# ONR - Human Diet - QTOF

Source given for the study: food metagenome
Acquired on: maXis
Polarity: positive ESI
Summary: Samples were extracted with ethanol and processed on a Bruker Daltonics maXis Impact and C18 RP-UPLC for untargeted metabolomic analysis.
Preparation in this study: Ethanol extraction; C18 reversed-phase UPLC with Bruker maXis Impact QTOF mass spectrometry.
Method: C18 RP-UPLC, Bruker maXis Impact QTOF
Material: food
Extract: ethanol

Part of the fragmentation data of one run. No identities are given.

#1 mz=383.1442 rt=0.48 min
{{85.029, 29}, {127.037, 21}, {130.064, 75}, {132.046, 44}, {144.082, 56}, {145.076, 48}, {157.077, 125}, {158.060, 165}, {159.092, 28}, {161.069, 23}, {164.031, 22}, {172.076, 60}, {174.055, 22}, {175.087, 212}, {176.087, 21}, {182.033, 24}, {183.090, 42}, {185.069, 27}, {198.052, 22}, {199.086, 27}, {200.072, 63}, {201.075, 24}, {203.053, 1000}, {203.082, 226}, {204.059, 64}, {209.068, 30}, {216.082, 24}, {217.097, 80}, {221.091, 56}, {222.078, 22}, {227.083, 24}, {231.077, 33}, {238.120, 49}, {239.119, 23}, {245.091, 62}, {347.129, 27}}

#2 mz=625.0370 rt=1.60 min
{{393.971, 23}, {455.988, 22}, {475.993, 20}, {477.989, 40}, {540.007, 112}, {558.018, 38}, {622.029, 1000}, {623.032, 178}}

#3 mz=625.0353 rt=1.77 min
{{393.972, 26}, {475.994, 22}, {477.990, 38}, {540.007, 108}, {558.016, 36}, {622.029, 1000}, {623.032, 190}}

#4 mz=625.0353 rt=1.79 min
{{393.971, 23}, {475.995, 26}, {477.990, 40}, {540.007, 113}, {558.017, 38}, {622.029, 1000}, {623.032, 179}}

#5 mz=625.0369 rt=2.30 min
{{393.972, 30}, {455.988, 24}, {475.993, 25}, {477.991, 42}, {540.006, 116}, {558.017, 37}, {622.029, 1000}, {623.032, 184}}

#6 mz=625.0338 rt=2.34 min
{{393.973, 23}, {455.988, 22}, {475.993, 23}, {477.991, 44}, {540.007, 112}, {558.018, 35}, {622.029, 1000}, {623.032, 179}}

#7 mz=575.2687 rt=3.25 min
{{86.095, 41}, {379.171, 42}, {425.175, 33}, {573.169, 37}, {573.253, 66}, {575.267, 1000}}

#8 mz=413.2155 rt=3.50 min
{{133.066, 47}, {133.099, 89}, {153.091, 52}, {159.080, 59}, {173.098, 46}, {177.091, 62}, {178.057, 52}, {203.053, 68}, {215.142, 75}, {233.155, 106}, {411.155, 115}, {411.212, 476}, {413.214, 1000}}

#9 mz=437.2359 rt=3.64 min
{{85.028, 29}, {128.106, 33}, {164.110, 81}, {194.117, 53}, {196.135, 26}, {212.129, 53}, {220.096, 29}, {230.139, 171}, {244.102, 28}, {257.067, 29}, {258.129, 48}, {307.110, 25}, {357.181, 121}, {405.204, 43}, {420.197, 49}, {421.209, 26}, {435.220, 83}, {437.238, 1000}}

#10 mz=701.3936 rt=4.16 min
{{135.002, 56}, {644.020, 188}, {701.392, 1000}}

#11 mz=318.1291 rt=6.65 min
{{81.069, 80}, {83.085, 65}, {109.099, 73}, {118.921, 91}, {136.932, 1000}, {140.923, 52}, {154.942, 369}, {172.954, 283}, {174.946, 78}, {192.958, 268}, {210.966, 165}, {219.018, 74}, {222.968, 57}, {228.977, 254}, {237.028, 109}, {255.036, 70}}

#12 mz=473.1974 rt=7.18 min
{{136.930, 287}, {154.942, 267}, {172.952, 56}, {190.964, 77}, {192.956, 137}, {210.970, 181}, {228.980, 181}, {246.995, 34}, {319.193, 164}, {320.197, 50}, {335.195, 60}, {337.206, 257}, {338.216, 55}, {355.214, 42}, {399.160, 63}, {417.175, 64}, {425.341, 40}, {455.186, 463}, {456.190, 128}, {473.199, 1000}}
